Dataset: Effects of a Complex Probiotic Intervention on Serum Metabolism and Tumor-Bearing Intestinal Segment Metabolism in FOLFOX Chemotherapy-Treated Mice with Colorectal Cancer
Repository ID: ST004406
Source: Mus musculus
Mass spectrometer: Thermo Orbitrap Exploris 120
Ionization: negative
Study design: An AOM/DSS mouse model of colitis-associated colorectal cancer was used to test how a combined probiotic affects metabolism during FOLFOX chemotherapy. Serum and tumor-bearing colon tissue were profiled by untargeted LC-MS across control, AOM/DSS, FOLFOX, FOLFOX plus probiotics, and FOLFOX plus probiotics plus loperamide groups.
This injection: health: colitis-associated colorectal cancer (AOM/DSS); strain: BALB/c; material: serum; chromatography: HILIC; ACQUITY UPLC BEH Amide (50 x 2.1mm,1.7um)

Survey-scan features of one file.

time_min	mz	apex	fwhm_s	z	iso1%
1.52	933.006	1.3e5	11	-	-
1.52	1092.265	1.3e5	24	-	-
1.52	1102.518	1.3e5	6	-	-
1.52	1090.768	1.2e5	5	-	-
1.52	1014.346	1.1e5	11	-	-
1.52	930.009	1.1e5	7	2	95
1.52	928.761	1.1e5	19	-	-
1.54	944.009	1.1e6	29	-	-
1.54	980.010	5.7e5	30	1	27
1.54	931.258	2.9e5	29	-	-
1.54	944.675	2.6e5	30	-	-
1.54	941.512	2.5e5	20	-	-
1.54	925.010	2.2e5	19	-	-
1.54	933.255	2.0e5	28	-	-
1.54	1063.764	1.6e5	28	2	120
1.54	1186.518	1.5e5	21	-	-
1.54	351.056	1.5e5	3	-	-
1.54	137.024	1.4e5	11	-	-
1.54	1034.011	1.4e5	29	-	-
1.54	820.336	1.4e5	25	-	-
1.54	1107.512	1.3e5	19	-	-
1.54	1133.014	1.2e5	5	-	-
1.54	1119.265	1.0e5	11	-	-
1.54	1130.519	1.0e5	6	-	-
1.55	1052.012	8.4e5	31	-	-
1.55	942.012	5.0e5	30	2	88
1.55	837.565	4.0e5	11	1	55
1.55	1104.016	2.8e5	18	-	-
1.55	1005.685	2.2e5	3	-	-
1.55	1050.516	2.0e5	28	-	-
1.55	916.010	1.8e5	29	-	-
1.55	220.031	1.7e5	5	-	-
1.55	1037.008	1.7e5	30	-	-
1.55	868.614	1.4e5	10	-	-
1.55	786.500	1.3e5	19	-	-
1.55	840.495	1.3e5	13	-	-
1.55	363.208	8.8e4	5	-	-
1.56	1017.342	4.1e5	30	-	-
1.56	730.000	3.2e5	29	2	79
1.56	784.501	2.3e5	27	-	-
1.56	1065.762	2.2e5	28	2	79
1.56	929.004	1.9e5	26	-	-
1.56	1091.266	1.6e5	29	2	99
1.56	729.001	1.5e5	29	-	-
1.56	1077.764	1.3e5	12	-	-
1.56	1173.014	9.6e4	9	-	-
1.56	1034.679	9.4e4	9	-	-
1.56	899.555	9.2e4	7	-	-
1.57	930.759	2.8e5	29	-	-
1.57	1077.516	2.5e5	22	-	-
1.57	917.009	2.2e5	29	-	-
1.57	984.004	1.6e5	29	-	-
1.57	861.659	1.5e5	5	-	-
1.57	1020.006	1.4e5	31	-	-
1.57	1078.762	1.4e5	20	-	-
1.57	869.621	1.4e5	10	-	-
1.57	1132.514	1.3e5	15	-	-
1.57	1092.760	1.1e5	20	-	-
1.57	1168.772	1.0e5	6	2	111
1.57	294.178	1.0e5	9	-	-
1.57	93.511	1.0e5	4	-	-
1.58	1052.678	5.3e5	30	-	-
1.58	979.344	5.1e5	30	-	-
1.58	1051.014	3.9e5	31	-	-
1.58	931.757	3.3e5	25	2	79
1.58	905.754	1.8e5	29	-	-
1.58	837.752	1.7e5	22	-	-
1.58	889.510	1.5e5	8	2	103
1.58	852.652	1.4e5	8	-	-
1.58	1063.267	1.2e5	19	-	-
1.58	106.922	1.2e5	30	-	-
1.59	305.053	2.5e5	5	-	-
1.59	943.260	2.2e5	29	-	-
1.59	1036.341	2.0e5	25	-	-
1.59	1015.010	1.9e5	29	-	-
1.59	1184.021	1.7e5	7	-	-
1.59	1076.016	1.4e5	23	2	129
1.59	798.662	1.2e5	5	-	-
1.59	932.506	1.2e5	9	-	-
1.59	1047.352	1.0e5	10	-	-
1.59	617.271	9.4e4	3	-	-
1.60	94.183	4.1e5	8	-	-
1.60	1171.269	2.1e5	29	-	-
1.60	1145.766	1.9e5	23	-	-
1.60	1104.517	1.9e5	29	-	-
1.60	167.033	1.8e5	3	-	-
1.60	923.574	1.8e5	9	-	-
1.60	93.959	1.6e5	7	-	-
1.60	1156.021	1.2e5	5	-	-
1.60	827.582	1.1e5	3	-	-
1.60	908.604	1.1e5	4	-	-
1.60	837.634	1.0e5	4	-	-
1.60	94.405	9.5e4	5	-	-
1.61	317.224	2.2e5	25	-	-
1.61	932.755	2.2e5	28	-	-
1.61	1080.011	2.1e5	28	-	-
1.61	1158.018	2.0e5	29	-	-
1.61	94.294	2.0e5	11	-	-
1.61	1173.266	1.9e5	21	-	-
1.61	1186.018	1.7e5	24	-	-
1.61	1009.762	1.5e5	9	-	-
1.61	1013.010	1.5e5	5	-	-
1.61	1144.768	1.4e5	9	-	-
1.61	1011.011	1.3e5	19	-	-
1.61	500.986	9.0e4	4	-	-
1.61	94.070	8.5e4	3	-	-
1.62	731.997	2.6e5	29	2	55
1.62	1012.759	2.0e5	27	-	-
1.62	922.578	1.1e5	5	-	-
1.62	553.989	1.0e5	4	-	-
1.62	819.003	9.9e4	6	-	-
1.64	836.630	1.7e5	8	-	-
1.64	906.603	1.6e5	8	-	-
1.64	211.001	9.3e4	4	-	-
1.65	739.551	1.1e6	6	1	43
1.65	1105.015	2.9e5	29	-	-
1.65	1078.514	2.9e5	29	-	-
1.66	197.022	2.5e5	39	-	-
1.66	764.669	1.2e5	5	-	-
1.66	1143.767	1.2e5	23	-	-
1.66	301.981	1.0e5	3	-	-
1.67	924.345	1.1e5	13	-	-
1.67	677.662	1.0e5	3	-	-
1.68	917.507	2.7e5	29	-	-
1.68	946.255	2.6e5	30	-	-
1.69	222.026	8.2e5	3	-	-
1.69	117.055	7.4e5	3	-	-
1.69	315.208	2.7e5	24	-	-
1.69	903.758	2.0e5	30	-	-
1.69	1051.679	1.9e5	31	-	-
1.69	319.239	1.9e5	19	-	-
1.70	128.035	1.7e6	13	-	-
1.70	259.012	1.6e6	2	-	-
1.70	385.049	1.3e6	3	-	-
1.70	512.267	1.2e6	3	-	-
1.70	81.948	1.2e6	3	-	-
1.70	221.029	1.1e6	3	-	-
1.70	71.014	8.7e5	3	-	-
1.70	137.986	7.9e5	2	-	-
1.70	70.946	6.9e5	31	-	-
1.70	137.035	6.0e5	3	-	-
1.70	186.076	5.7e5	3	-	-
1.70	72.943	5.1e5	31	-	-
1.70	443.256	3.8e5	7	-	-
1.70	159.029	3.2e5	3	-	-
1.70	105.019	2.2e5	17	-	-
1.71	110.898	1.6e6	3	-	-
1.71	833.628	1.4e6	4	1	52
1.71	287.089	1.3e6	3	-	-
1.71	230.039	1.3e6	3	-	-
1.71	817.597	1.0e6	4	1	61
1.71	792.530	9.2e5	4	-	-
1.71	851.649	8.2e5	3	-	-
1.71	789.566	8.1e5	3	-	-
1.71	303.011	7.2e5	4	-	-
1.71	820.553	6.1e5	7	-	-
1.71	777.565	6.1e5	4	1	61
1.71	96.922	5.8e5	3	-	-
1.71	874.665	5.6e5	21	1	50
1.71	749.533	5.5e5	5	-	-
1.71	163.840	4.9e5	3	-	-
1.71	807.612	4.8e5	3	-	-
1.71	289.086	4.8e5	3	-	-
1.71	831.613	3.8e5	4	-	-
1.71	907.600	3.7e5	5	-	-
1.71	164.839	3.2e5	4	-	-
1.71	99.045	2.9e5	5	-	-
1.71	614.394	2.8e5	3	-	-
1.71	119.034	2.8e5	15	-	-
1.71	144.045	2.7e5	3	-	-
1.71	797.649	2.4e5	10	-	-
1.71	815.582	2.3e5	9	-	-
1.71	305.008	2.0e5	3	-	-
1.72	688.542	1.5e6	6	-	-
1.72	883.529	1.4e6	4	1	54
1.72	779.580	1.1e6	4	1	67
1.72	761.537	1.1e6	4	-	-
1.72	136.891	1.0e6	5	-	-
1.72	215.032	1.0e6	7	-	-
1.72	790.569	1.0e6	4	-	-
1.72	85.063	7.2e5	3	-	-
1.72	839.496	6.9e5	5	-	-
1.72	311.221	6.8e5	7	1	23
1.72	332.076	6.5e5	3	-	-
1.72	165.018	6.0e5	3	-	-
1.72	841.492	5.9e5	4	-	-
1.72	191.019	5.4e5	4	-	-
1.72	226.011	4.7e5	5	-	-
1.72	921.573	4.4e5	5	-	-
1.72	165.837	4.3e5	4	-	-
1.72	231.027	4.0e5	5	-	-
1.72	905.598	3.9e5	4	-	-
1.72	217.029	3.6e5	7	-	-
1.72	135.894	3.6e5	5	-	-
1.72	121.943	3.5e5	3	-	-
1.72	840.489	3.4e5	7	-	-
1.72	894.632	3.3e5	3	-	-
1.72	847.435	3.0e5	3	-	-
1.72	873.423	2.9e5	3	-	-
1.72	293.065	2.6e5	3	-	-
